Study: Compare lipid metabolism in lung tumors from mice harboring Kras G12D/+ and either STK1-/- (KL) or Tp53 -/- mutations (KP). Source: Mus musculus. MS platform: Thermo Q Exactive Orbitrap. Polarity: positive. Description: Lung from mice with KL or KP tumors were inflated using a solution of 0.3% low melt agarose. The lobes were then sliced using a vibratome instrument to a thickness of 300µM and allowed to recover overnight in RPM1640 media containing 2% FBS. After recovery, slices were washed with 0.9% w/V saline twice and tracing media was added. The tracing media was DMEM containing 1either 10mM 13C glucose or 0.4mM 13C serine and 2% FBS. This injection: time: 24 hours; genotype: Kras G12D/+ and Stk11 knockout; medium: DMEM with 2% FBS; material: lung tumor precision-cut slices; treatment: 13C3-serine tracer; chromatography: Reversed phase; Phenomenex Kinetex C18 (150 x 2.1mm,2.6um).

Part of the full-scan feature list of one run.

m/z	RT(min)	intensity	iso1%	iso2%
870.622	12.72	6.7e5	-	-
774.541	12.72	5.4e6	56	-
687.629	12.72	2.0e6	53	-
611.540	12.72	1.8e6	41	-
812.544	12.72	1.5e6	-	-
876.669	12.72	1.3e6	54	-
936.750	12.72	1.1e6	72	-
620.525	12.72	1.1e6	-	-
841.702	12.72	9.9e5	69	-
1563.216	12.72	7.2e5	-	-
859.643	12.72	6.7e5	-	-
1538.205	12.72	6.6e5	-	-
1002.839	12.72	6.0e5	-	-
844.620	12.72	6.0e5	-	-
1504.111	12.73	3.8e6	91	59
1583.220	12.73	1.6e6	-	-
1490.152	12.73	9.8e5	-	-
736.612	12.73	5.9e5	-	-
781.556	12.73	5.8e5	-	-
863.635	12.74	5.3e6	-	-
802.575	12.74	2.6e6	57	22
800.557	12.74	2.4e6	55	-
797.718	12.74	8.4e5	-	-
818.705	12.74	6.9e5	-	-
732.590	12.75	5.0e6	-	-
1535.219	12.75	9.5e5	-	-
1532.137	12.75	8.0e5	-	-
697.659	12.75	7.5e5	-	-
1482.121	12.75	5.7e5	-	-
541.483	12.76	4.0e6	42	-
1600.225	12.76	2.2e6	126	54
791.613	12.76	1.3e6	-	-
1491.156	12.76	7.4e5	61	-
581.600	12.77	6.6e6	41	-
563.464	12.77	4.0e6	40	-
663.495	12.77	2.6e6	44	-
596.525	12.77	1.5e6	-	-
782.651	12.77	8.4e5	-	-
815.696	12.77	6.3e5	-	-
599.610	12.78	6.3e6	49	12
623.503	12.78	3.6e6	46	-
1548.251	12.78	9.0e5	-	-
888.647	12.79	1.8e6	-	-
561.488	12.79	1.1e6	54	-
842.604	12.79	8.2e5	-	-
580.593	12.79	7.7e5	-	-
962.911	12.79	6.3e5	-	-
598.604	12.79	5.8e5	-	-
639.496	12.79	2.5e6	41	-
807.635	12.79	2.1e6	53	-
1541.171	12.79	1.9e6	93	63
915.811	12.79	1.8e6	61	-
1498.121	12.79	1.2e6	64	-
1501.138	12.79	8.5e5	-	-
756.701	12.79	8.4e5	-	-
613.556	12.79	6.7e5	-	-
597.528	12.80	6.2e5	-	-
605.550	12.81	3.1e6	40	-
850.630	12.81	1.7e6	75	-
826.572	12.81	1.2e6	67	-
1492.132	12.81	1.2e6	109	-
1524.136	12.81	8.0e5	132	-
1550.210	12.82	6.1e6	89	52
1534.176	12.82	2.6e6	121	64
1584.233	12.82	2.4e6	79	57
846.637	12.82	2.0e6	-	-
1575.270	12.82	1.5e6	-	-
1566.184	12.82	1.4e6	112	-
1500.134	12.82	1.3e6	-	-
1561.236	12.82	1.2e6	-	-
702.321	12.82	1.1e6	-	-
592.566	12.82	1.1e6	37	-
601.510	12.82	1.0e6	-	-
791.658	12.82	8.4e5	-	-
730.575	12.83	3.6e6	44	-
1611.250	12.83	1.3e6	51	-
575.559	12.83	8.3e5	-	-
1597.318	12.83	7.5e5	-	-
1563.221	12.83	6.8e5	-	-
515.413	12.83	5.8e5	-	-
808.666	12.84	4.5e6	52	25
841.641	12.84	3.5e6	-	-
1522.178	12.84	2.9e6	94	-
1584.190	12.84	1.4e6	109	59
574.556	12.84	1.0e6	-	-
1547.243	12.84	8.6e5	-	-
691.530	12.84	8.2e5	59	-
1544.155	12.84	5.8e5	64	-
1626.242	12.85	5.2e6	97	40
1573.262	12.85	2.7e6	86	-
655.566	12.85	1.2e6	42	-
770.559	12.85	9.1e5	-	-
1542.146	12.85	9.0e5	-	-
758.606	12.85	6.7e5	-	-
1623.277	12.85	6.4e5	-	-
1554.225	12.85	5.8e5	-	-
769.622	12.86	6.7e6	41	14
1610.249	12.86	1.2e6	-	-
1589.234	12.86	1.1e6	100	78
1564.224	12.86	9.0e5	-	-
1557.233	12.86	1.8e6	-	-
818.566	12.86	1.6e6	56	-
1356.910	12.86	8.2e5	-	-
771.574	12.86	7.9e5	-	-
847.603	12.86	5.9e5	-	-
766.611	12.87	3.3e6	59	16
860.614	12.87	2.6e6	51	-
716.559	12.87	1.7e6	38	-
1607.243	12.87	1.7e6	112	73
1545.231	12.87	1.4e6	100	-
766.538	12.87	7.7e5	-	-
1597.262	12.87	6.2e5	78	-
1649.294	12.88	2.5e6	124	72
1571.246	12.88	8.0e5	99	-
805.680	12.88	6.4e5	-	-
614.514	12.88	6.1e5	-	-
946.719	12.89	2.6e6	63	27
1565.233	12.89	7.6e5	82	-
1621.261	12.89	5.7e5	-	-
849.624	12.90	1.4e6	-	-
569.505	12.90	7.2e5	-	-
716.523	12.90	6.6e5	-	-
1156.975	12.90	5.7e5	-	-
774.638	12.91	1.1e6	70	-
568.566	12.92	4.2e6	-	-
569.570	12.92	3.1e6	-	-
782.596	12.92	1.3e6	34	-
605.455	12.92	9.9e5	34	-
570.573	12.93	4.2e6	37	-
568.502	12.93	3.0e6	-	-
868.722	12.93	1.5e6	53	-
622.540	12.93	1.2e6	-	-
726.588	12.93	7.1e5	-	-
1339.883	12.93	4.7e6	73	34
938.663	12.93	1.5e6	54	-
865.711	12.93	1.3e6	-	-
805.595	12.93	1.3e6	-	-
820.585	12.93	1.2e6	50	-
740.604	12.93	9.6e5	-	-
1155.972	12.93	5.8e5	-	-
862.632	12.94	5.0e6	56	-
630.619	12.94	6.3e5	-	-
648.629	12.94	5.8e5	-	-
790.576	12.95	1.5e6	-	-
1136.804	12.95	8.3e5	-	-
981.850	12.95	7.4e5	-	-
1361.866	12.95	6.6e5	111	-
618.582	12.96	2.1e6	39	-
913.805	12.96	1.7e6	-	-
979.843	12.96	1.7e6	-	-
760.622	12.96	1.5e6	-	-
828.692	12.96	1.1e6	51	-
954.724	12.96	1.1e6	68	-
601.575	12.96	1.1e6	-	-
600.571	12.97	1.7e6	-	-
995.720	12.97	6.0e5	-	-
772.585	12.98	5.5e6	60	18
847.605	12.98	9.6e5	-	-
670.540	12.98	6.3e5	-	-
679.470	12.99	3.1e6	42	-
718.597	12.99	1.1e6	49	-
699.605	12.99	7.6e5	-	-
590.514	12.99	7.3e5	-	-
872.654	12.99	7.3e5	-	-
700.563	12.99	6.3e5	-	-
810.638	12.99	6.3e5	-	-
910.822	12.99	6.2e5	-	-
637.459	12.99	6.0e5	-	-
621.485	12.99	4.4e6	47	-
581.493	12.99	1.6e6	41	-
846.601	12.99	9.7e5	-	-
800.644	12.99	8.2e5	-	-
742.573	12.99	8.2e5	56	-
872.617	12.99	6.8e5	73	-
832.583	12.99	6.3e5	-	-
914.664	13.00	2.8e6	59	20
817.641	13.00	1.9e6	26	-
864.707	13.00	1.8e6	-	-
826.632	13.00	1.4e6	55	-
810.656	13.00	6.2e5	-	-
531.463	13.01	1.3e6	-	-
836.543	13.01	1.2e6	62	-
799.722	13.01	7.1e5	59	87
790.559	13.02	2.3e6	-	-
888.648	13.03	3.0e6	67	-
812.544	13.03	1.9e6	50	-
955.855	13.03	9.8e5	-	-
955.832	13.03	7.8e5	-	-
640.529	13.03	5.9e5	-	-
866.714	13.03	5.8e5	-	-
912.802	13.04	2.1e6	-	-
1004.846	13.04	7.4e5	-	-
962.912	13.04	7.4e5	-	-
766.619	13.04	5.8e5	-	-
776.617	13.05	4.7e6	49	15
801.676	13.05	4.5e6	23	-
790.693	13.05	3.6e6	-	-
985.899	13.05	1.2e6	-	-
912.838	13.06	2.0e6	-	-
689.644	13.06	2.0e6	50	-
